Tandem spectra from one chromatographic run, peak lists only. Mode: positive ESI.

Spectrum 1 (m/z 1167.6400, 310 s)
200.1376(7)
227.1005(28)
308.1941(7)
326.1675(31)
455.2600(9)
475.2172(100)
476.2202(22)
583.3185(35)
584.3200(11)
603.2743(11)
638.3452(11)
865.4674(12)
908.4760(9)
1032.5984(11)
1033.5973(7)
1056.0532(18)
1056.5541(21)
1057.0546(12)
1057.5288(65)
1058.5291(36)
1059.5317(14)
1160.6538(8)

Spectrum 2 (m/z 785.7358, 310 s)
86.0962(7)
141.1017(8)
155.1156(16)
183.1106(10)
183.1471(11)
200.1370(100)
201.1396(9)
211.1403(9)
227.1010(12)
228.1309(23)
308.1937(8)
326.1674(8)
475.2157(8)
548.2419(8)
583.3177(10)
638.3432(12)
677.3447(7)
709.6943(52)
710.0270(58)
710.3596(45)
710.6940(27)
711.0273(13)

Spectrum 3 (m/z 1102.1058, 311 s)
199.1058(7)
227.1003(32)
249.1240(8)
326.1683(37)
327.1701(6)
342.1779(7)
455.2610(11)
472.2881(6)
475.2177(100)
476.2213(24)
477.2171(8)
583.3182(40)
584.3219(13)
603.2756(11)
751.4281(11)
809.4109(6)
908.4793(6)
1046.6152(11)
1047.6176(6)
1057.5287(39)
1058.5312(23)
1059.5326(9)

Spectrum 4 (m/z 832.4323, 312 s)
169.1316(23)
197.1260(11)
227.1007(35)
249.1251(16)
296.1939(12)
310.1383(32)
326.1683(21)
342.1811(14)
381.2103(53)
382.2145(10)
409.2055(100)
410.2048(26)
455.2608(20)
475.2183(36)
476.2212(13)
480.2751(30)
508.2717(97)
509.2708(28)
583.3199(66)
584.3211(23)
607.3409(21)
608.3427(12)

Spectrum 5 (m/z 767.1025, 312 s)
199.1062(22)
200.1377(100)
227.1005(51)
228.1324(33)
231.1678(21)
245.1255(15)
308.1940(12)
326.1684(27)
342.1775(30)
368.2006(11)
427.2657(13)
455.2613(36)
457.2618(31)
472.2869(17)
486.2667(13)
537.2998(12)
555.3215(14)
583.3195(86)
584.3210(28)
620.3369(12)
638.3456(35)
639.3492(12)

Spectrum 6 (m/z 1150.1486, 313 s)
199.1056(6)
227.1005(29)
326.1681(31)
327.1709(5)
342.1786(6)
455.2609(9)
457.2622(100)
458.2649(23)
583.3192(38)
584.3214(12)
585.3199(13)
638.3450(10)
809.4122(7)
865.4697(12)
866.4752(5)
908.4795(9)
1032.5989(13)
1033.6018(7)
1039.5729(66)
1040.5762(37)
1041.5775(12)
1138.6406(6)

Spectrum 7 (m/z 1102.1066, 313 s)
199.1061(6)
227.1007(35)
249.1241(8)
326.1687(35)
327.1724(7)
342.1782(8)
455.2609(13)
472.2868(5)
475.2184(100)
476.2211(21)
477.2179(7)
583.3192(38)
584.3218(14)
603.2752(10)
751.4260(11)
752.4323(5)
908.4767(7)
1046.6118(11)
1047.6205(6)
1057.5282(35)
1058.5326(21)
1059.5339(9)

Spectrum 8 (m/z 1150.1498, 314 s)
199.1067(5)
227.1007(32)
308.1943(5)
326.1686(32)
342.1788(6)
455.2617(10)
457.2625(100)
458.2649(22)
567.3085(5)
583.3200(38)
584.3221(13)
585.3203(13)
638.3465(10)
809.4131(7)
865.4718(11)
908.4816(9)
1032.5996(14)
1033.6012(8)
1039.5736(64)
1040.5767(33)
1041.5791(11)
1138.6394(6)

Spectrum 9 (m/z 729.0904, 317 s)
132.1015(16)
199.1056(23)
211.1419(22)
217.1299(17)
227.1005(51)
231.1701(32)
245.1257(22)
326.1693(23)
342.1796(51)
358.2107(14)
409.2398(18)
424.7437(20)
427.2688(17)
455.2634(44)
457.2634(24)
472.2880(22)
486.2687(15)
555.3201(16)
583.3198(100)
584.3206(33)
638.3495(19)
650.3815(15)

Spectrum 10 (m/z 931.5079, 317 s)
86.0963(38)
136.0750(51)
143.1164(85)
169.1322(43)
171.1117(44)
197.1273(38)
231.1688(100)
233.1269(68)
261.1220(45)
292.1277(38)
441.3046(38)
613.7997(50)
614.3020(36)
649.3187(100)
649.8212(65)
722.8511(49)
723.3513(44)
734.3707(42)
779.3927(58)
779.8947(50)
835.9350(42)
836.4333(39)

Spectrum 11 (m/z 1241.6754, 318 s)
441.3045(68)
649.3185(60)
649.8190(41)
722.8504(37)
730.9471(67)
731.4482(51)
734.3693(64)
734.8710(48)
779.3923(36)
807.9031(62)
808.4043(52)
864.4450(70)
864.9451(67)
865.4467(40)
920.9868(55)
921.4888(59)
1131.0646(73)
1131.5674(86)
1132.0686(57)
1151.6842(71)
1152.6853(45)
1241.6736(100)

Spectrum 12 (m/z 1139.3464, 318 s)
120.0797(37)
173.1271(31)
187.1439(31)
201.1218(38)
215.1379(23)
219.1317(32)
295.1395(22)
323.1681(67)
332.2167(26)
392.1900(100)
393.1913(24)
410.2010(69)
491.2575(83)
492.2613(24)
509.2689(30)
526.2654(26)
622.3531(29)
640.3602(84)
641.3640(25)
673.3350(28)
840.4778(67)
841.4815(30)

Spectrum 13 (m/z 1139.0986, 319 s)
120.0798(28)
173.1284(27)
187.1429(36)
201.1217(35)
219.1312(33)
295.1376(28)
323.1688(84)
392.1907(100)
393.1930(32)
395.2271(28)
410.1995(77)
491.2572(80)
492.2638(25)
509.2686(39)
526.2653(25)
527.2738(26)
622.3565(28)
640.3600(72)
641.3631(24)
673.3380(26)
840.4783(73)
841.4809(33)

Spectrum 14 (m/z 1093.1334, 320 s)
120.0807(16)
199.1086(11)
227.1018(38)
231.1726(12)
323.1709(11)
326.1688(52)
340.1605(11)
342.1806(15)
455.2610(23)
457.2630(100)
458.2627(24)
491.2583(11)
583.3182(52)
584.3214(18)
585.3224(17)
705.9022(24)
706.3956(15)
751.4353(12)
1032.6047(12)
1039.5729(43)
1040.5737(21)
1046.6198(11)

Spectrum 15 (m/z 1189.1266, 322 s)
120.0814(26)
173.1268(56)
201.1220(55)
212.1375(23)
219.1334(31)
302.1700(44)
323.1690(65)
332.2155(32)
392.1913(100)
395.2242(29)
397.2460(23)
410.2020(83)
475.2208(24)
491.2603(77)
492.2609(23)
509.2672(24)
526.2697(24)
527.2846(23)
622.3493(33)
673.3311(24)
840.4774(91)
841.4801(29)

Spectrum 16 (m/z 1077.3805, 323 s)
120.0801(37)
185.0894(21)
216.0980(19)
217.1322(40)
226.1158(15)
226.1534(24)
231.1696(17)
233.0938(44)
245.1257(28)
261.0870(24)
296.1600(20)
323.1687(43)
346.1740(16)
392.1905(59)
395.2294(21)
410.1991(31)
475.2160(17)
491.2586(30)
526.2657(18)
640.3636(100)
641.3650(23)
958.4954(15)

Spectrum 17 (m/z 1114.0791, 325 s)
120.0805(32)
201.1229(41)
217.1318(80)
219.1328(66)
226.1549(42)
233.0943(88)
245.1270(70)
261.0892(48)
295.1386(32)
323.1704(71)
332.2153(34)
392.1923(100)
395.2326(28)
410.2013(76)
475.2195(35)
479.7523(30)
491.2599(71)
509.2689(46)
526.2717(28)
714.3804(30)
840.4789(62)
841.4810(29)

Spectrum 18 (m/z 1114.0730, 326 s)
120.0792(38)
173.1277(34)
185.0922(35)
201.1205(35)
217.1321(66)
219.1338(66)
226.1540(32)
233.0951(78)
245.1275(55)
261.0899(40)
323.1699(58)
328.1651(30)
332.2173(35)
392.1902(100)
410.2007(52)
481.2743(25)
491.2587(59)
509.2697(35)
673.3371(27)
714.3771(39)
840.4782(70)
893.4225(27)

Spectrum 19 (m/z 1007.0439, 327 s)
150.0573(19)
201.1219(23)
226.1178(15)
227.1014(60)
249.1268(24)
300.1905(44)
326.1699(40)
340.1614(45)
342.1790(21)
453.2423(31)
455.2631(27)
463.2533(22)
475.2213(100)
476.2219(22)
583.3218(80)
584.3247(33)
638.3476(29)
809.4146(20)
908.4827(22)
933.5327(21)
968.0193(17)
968.5205(22)

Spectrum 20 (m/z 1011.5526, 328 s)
199.1060(19)
201.1223(37)
227.1024(72)
249.1257(24)
300.1900(62)
326.1693(60)
340.1604(45)
342.1795(23)
365.2181(20)
453.2456(38)
455.2601(31)
463.2540(23)
475.2198(100)
476.2252(28)
583.3212(85)
584.3246(36)
638.3483(28)
707.3776(20)
809.4149(22)
908.4812(18)
933.5359(24)
968.5161(17)

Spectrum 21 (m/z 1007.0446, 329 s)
199.1066(21)
201.1227(30)
226.1170(21)
227.1020(72)
249.1264(23)
300.1904(59)
326.1697(54)
340.1598(50)
342.1802(24)
453.2429(30)
455.2627(29)
463.2516(24)
475.2205(100)
476.2213(27)
583.3210(90)
584.3246(30)
638.3475(36)
809.4149(23)
834.4714(17)
908.4846(18)
933.5412(21)
968.5187(18)

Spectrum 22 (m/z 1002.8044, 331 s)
201.1227(46)
226.1193(25)
227.1024(87)
296.1945(22)
300.1909(60)
326.1692(43)
340.1620(54)
342.1776(23)
365.2176(22)
453.2433(35)
455.2638(34)
457.2657(88)
463.2529(31)
475.2235(36)
537.3006(23)
583.3232(100)
584.3234(44)
638.3486(42)
809.4176(26)
908.4867(23)
933.5334(25)
968.5209(23)

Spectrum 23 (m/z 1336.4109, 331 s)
227.1017(28)
245.1290(11)
300.1908(16)
326.1700(41)
340.1591(11)
409.2437(10)
455.2621(16)
457.2644(100)
458.2672(21)
475.2197(16)
583.3231(74)
584.3247(23)
585.3231(16)
638.3494(29)
707.3769(12)
840.4788(18)
968.5153(14)
1032.6040(29)
1033.6094(15)
1039.5787(48)
1040.5807(27)
1071.5819(11)

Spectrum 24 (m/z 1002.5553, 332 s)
199.1055(28)
201.1222(33)
226.1204(20)
227.1019(84)
296.1931(22)
300.1914(52)
326.1718(61)
340.1628(63)
342.1817(29)
427.2644(18)
453.2463(38)
455.2636(33)
457.2654(100)
458.2680(30)
463.2547(23)
583.3231(100)
584.3275(38)
609.3399(22)
638.3472(40)
809.4170(23)
909.4866(19)
933.5361(24)

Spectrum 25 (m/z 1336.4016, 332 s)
217.1326(10)
227.1022(27)
233.0948(10)
245.1279(11)
300.1906(12)
326.1700(29)
455.2644(13)
457.2635(100)
458.2679(22)
463.2529(10)
583.3227(65)
584.3240(20)
585.3211(17)
638.3519(28)
707.3729(10)
840.4802(17)
968.5179(10)
1032.6077(24)
1033.6091(16)
1039.5785(39)
1040.5824(26)
1071.5789(11)

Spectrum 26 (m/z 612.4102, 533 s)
563.3717(5)
612.4134(100)

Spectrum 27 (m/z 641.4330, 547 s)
447.3044(4)
505.3292(6)
641.4341(100)

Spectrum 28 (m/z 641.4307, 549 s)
640.4221(9)
641.3474(5)
641.4338(100)

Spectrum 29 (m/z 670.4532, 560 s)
667.3958(7)
668.4070(4)
670.4553(100)

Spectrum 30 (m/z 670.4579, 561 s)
622.0214(4)
667.3685(4)
668.3993(4)
670.4528(100)

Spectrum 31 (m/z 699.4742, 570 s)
699.4744(100)
699.9730(87)

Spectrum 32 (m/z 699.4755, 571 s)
699.4745(100)

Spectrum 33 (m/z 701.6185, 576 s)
105.0686(7)
131.0831(5)
355.2994(14)
384.3262(100)
385.3276(53)
386.3303(7)
401.3524(53)
402.3542(19)
493.2446(5)
665.5966(43)
666.6014(22)
698.3958(5)
698.4662(36)
698.9656(33)
699.4746(58)
699.9814(36)

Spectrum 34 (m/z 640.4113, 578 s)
87.0442(5)
617.4072(7)
617.9139(5)
640.4105(100)

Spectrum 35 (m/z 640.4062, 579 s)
617.4050(10)
618.9141(5)
640.4061(100)

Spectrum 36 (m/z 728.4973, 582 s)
233.1758(4)
447.2954(3)
728.4965(100)

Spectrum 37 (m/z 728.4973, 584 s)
505.3423(2)
728.4949(100)

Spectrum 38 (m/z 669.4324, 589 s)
87.0446(5)
622.0231(4)
646.4238(10)
646.9346(4)
647.4327(4)
667.4034(14)
669.4306(100)

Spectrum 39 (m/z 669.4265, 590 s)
622.0318(5)
646.4248(6)
646.9243(5)
667.3916(10)
669.4263(100)

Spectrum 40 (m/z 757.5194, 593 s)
117.0911(5)
184.0735(3)
389.2527(3)
447.2985(3)
563.3712(3)
621.4210(3)
679.4613(2)
737.4993(3)
755.4547(6)
757.5179(100)

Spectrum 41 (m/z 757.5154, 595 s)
157.1145(2)
175.1326(1)
184.0741(2)
371.2384(2)
389.2524(2)
447.2998(2)
505.3333(2)
563.3751(1)
621.4214(1)
679.4647(1)
737.5060(1)
755.4543(4)
757.5165(100)

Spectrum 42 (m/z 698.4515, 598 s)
87.0442(7)
417.2470(2)
475.2888(4)
675.4424(5)
675.9520(8)
676.4435(3)
698.4455(100)

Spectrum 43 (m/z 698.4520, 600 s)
417.2404(5)
675.4388(8)
675.9465(9)
676.4347(6)
698.4481(100)

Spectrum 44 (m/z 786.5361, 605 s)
184.0706(5)
186.1267(3)
447.2893(4)
505.3378(3)
563.3757(2)
621.4253(4)
786.5374(100)

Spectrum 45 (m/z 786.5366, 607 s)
157.1033(1)
157.1248(1)
184.0725(2)
186.1240(1)
215.1448(1)
284.8127(1)
389.2521(2)
447.2914(3)
505.3413(3)
563.3961(1)
565.3821(1)
621.4174(2)
679.4616(3)
738.5052(1)
786.5369(100)

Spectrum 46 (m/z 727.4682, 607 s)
533.3335(2)
649.4156(2)
704.4595(7)
704.9727(4)
725.4244(3)
727.4694(100)

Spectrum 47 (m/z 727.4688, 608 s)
87.0441(3)
176.0673(2)
203.1283(2)
533.3262(2)
704.4689(5)
705.4740(3)
727.4699(100)

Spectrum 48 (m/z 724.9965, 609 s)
190.9019(24)
704.4733(100)
704.9646(43)
705.4763(21)
707.4600(21)

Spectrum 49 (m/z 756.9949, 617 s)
87.0441(2)
184.0732(4)
229.1434(2)
417.2429(2)
591.3634(3)
649.4131(2)
650.4047(2)
707.4449(3)
733.4929(5)
733.9907(4)
734.5038(2)
755.4515(8)
756.9954(100)

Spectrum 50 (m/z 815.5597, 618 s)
87.0458(1)
157.1057(1)
175.1326(1)
186.1244(3)
337.1075(1)
389.2544(3)
447.2961(3)
505.3363(2)
563.3719(2)
621.4056(1)
679.4506(3)
680.4684(1)
795.5358(1)
815.5594(100)

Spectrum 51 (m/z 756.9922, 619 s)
87.0454(2)
359.2088(2)
417.2461(4)
475.2744(2)
533.3307(2)
649.4098(2)
733.4882(4)
733.9897(3)
734.4933(3)
755.4590(9)
756.9915(100)

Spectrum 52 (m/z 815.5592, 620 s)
117.0920(2)
175.1327(2)
186.1239(2)
233.1755(1)
244.1632(1)
331.2084(1)
337.1052(1)
389.2474(2)
447.2891(2)
505.3322(2)
506.3358(1)
561.3480(1)
563.3794(2)
621.4199(2)
679.4560(2)
737.5023(1)
738.4971(1)
795.5359(1)
815.5596(100)

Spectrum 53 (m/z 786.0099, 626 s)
87.0432(2)
184.0703(2)
200.1194(2)
203.1300(2)
229.1427(2)
284.8176(3)
417.2443(2)
475.2850(3)
533.3263(5)
591.3716(2)
649.4189(3)
707.4571(2)
762.5185(5)
763.0091(3)
763.4952(3)
765.5023(3)
786.0129(100)

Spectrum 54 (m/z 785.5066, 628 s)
87.0445(1)
157.1253(1)
184.0731(3)
200.1198(2)
284.8165(2)
417.2440(4)
475.2881(1)
533.3271(3)
591.3685(2)
649.4130(3)
650.4274(2)
707.4539(2)
762.5032(3)
763.0106(2)
763.5150(3)
785.5140(100)

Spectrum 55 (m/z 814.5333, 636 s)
87.0451(3)
341.1943(2)
359.2062(2)
399.2335(1)
417.2484(4)
418.2510(1)
475.2885(3)
515.3242(1)
533.3258(3)
534.3372(2)
591.3651(3)
649.4047(2)
650.4174(2)
707.4574(2)
708.4660(2)
765.4938(1)
791.5285(2)
791.9893(1)
792.5312(1)
812.0604(1)
812.5598(2)
814.5348(100)

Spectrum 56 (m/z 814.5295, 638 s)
87.0427(3)
157.1186(2)
200.1199(3)
229.1413(1)
359.2080(3)
417.2389(4)
418.2499(2)
475.2880(3)
533.3295(2)
591.3687(3)
649.4127(3)
707.4595(2)
765.4781(1)
791.5222(3)
792.0343(3)
792.5352(2)
814.5319(100)

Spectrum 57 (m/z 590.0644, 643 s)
310.3096(9)
587.5522(9)
590.0621(100)

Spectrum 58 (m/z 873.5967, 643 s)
117.0891(2)
157.1030(2)
175.1333(2)
186.1214(3)
197.1126(1)
233.1741(2)
291.2159(2)
389.2454(2)
447.2959(4)
505.3363(2)
563.3881(2)
621.4178(4)
679.4414(1)
679.4739(2)
737.4989(2)
795.5438(2)
796.5621(1)
853.5765(4)
873.6010(100)

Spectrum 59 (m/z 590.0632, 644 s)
154.0865(3)
313.1990(3)
389.2548(3)
587.5524(9)
588.5558(5)
590.0632(100)

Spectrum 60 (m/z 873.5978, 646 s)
117.0885(3)
157.1194(1)
175.1247(1)
186.1237(3)
233.1729(1)
244.1667(1)
313.1997(1)
371.2404(1)
389.2516(2)
390.2533(1)
447.2903(3)
505.3367(3)
563.3741(3)
621.4183(3)
622.4290(1)
679.4664(3)
680.4775(1)
737.4618(1)
737.5024(3)
795.5483(1)
853.5800(1)
873.6014(100)

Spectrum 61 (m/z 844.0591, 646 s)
87.0455(3)
99.0819(2)
157.1202(2)
200.1207(2)
261.1680(1)
287.1751(1)
319.2115(1)
417.2482(4)
475.2858(4)
533.3279(3)
591.3702(2)
592.3761(2)
649.4023(3)
650.4183(2)
707.4547(2)
765.4909(2)
820.5474(2)
823.5378(2)
824.5465(2)
841.0696(2)
841.5827(4)
844.0557(100)

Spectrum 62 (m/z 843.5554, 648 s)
87.0441(2)
99.0798(1)
117.0895(1)
200.1195(2)
203.1296(1)
417.2446(2)
475.2875(3)
533.3269(3)
534.3356(1)
589.3530(1)
591.3727(3)
649.4177(3)
650.4154(3)
707.4501(3)
765.4935(2)
766.5005(1)
820.5547(3)
821.0506(3)
823.5322(2)
841.0819(1)
841.5736(2)
843.5550(100)

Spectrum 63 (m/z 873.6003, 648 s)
117.0933(3)
157.1001(2)
157.1225(2)
175.1340(2)
186.1252(3)
244.1616(2)
389.2545(3)
447.2923(2)
505.3343(4)
506.3390(2)
563.3801(2)
621.4168(3)
679.4609(3)
680.4649(1)
737.5046(2)
738.5241(1)
795.5413(2)
796.5391(1)
871.1061(1)
873.6024(100)

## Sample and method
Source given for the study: food fermentation metagenome
Instrument: maXis
Preparation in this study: Standard ethanol extraction; C18 reversed-phase UHPLC on a Bruker maXis Impact, positive polarity LC-MS/MS.
This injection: material: bloomy cheese; food category: Cheese_cow_soft_bloomy; extract: ethanol; method: C18 RP-UHPLC, positive, maXis Impact
Project: GFOP - Food - Plate7 cheese
Accession: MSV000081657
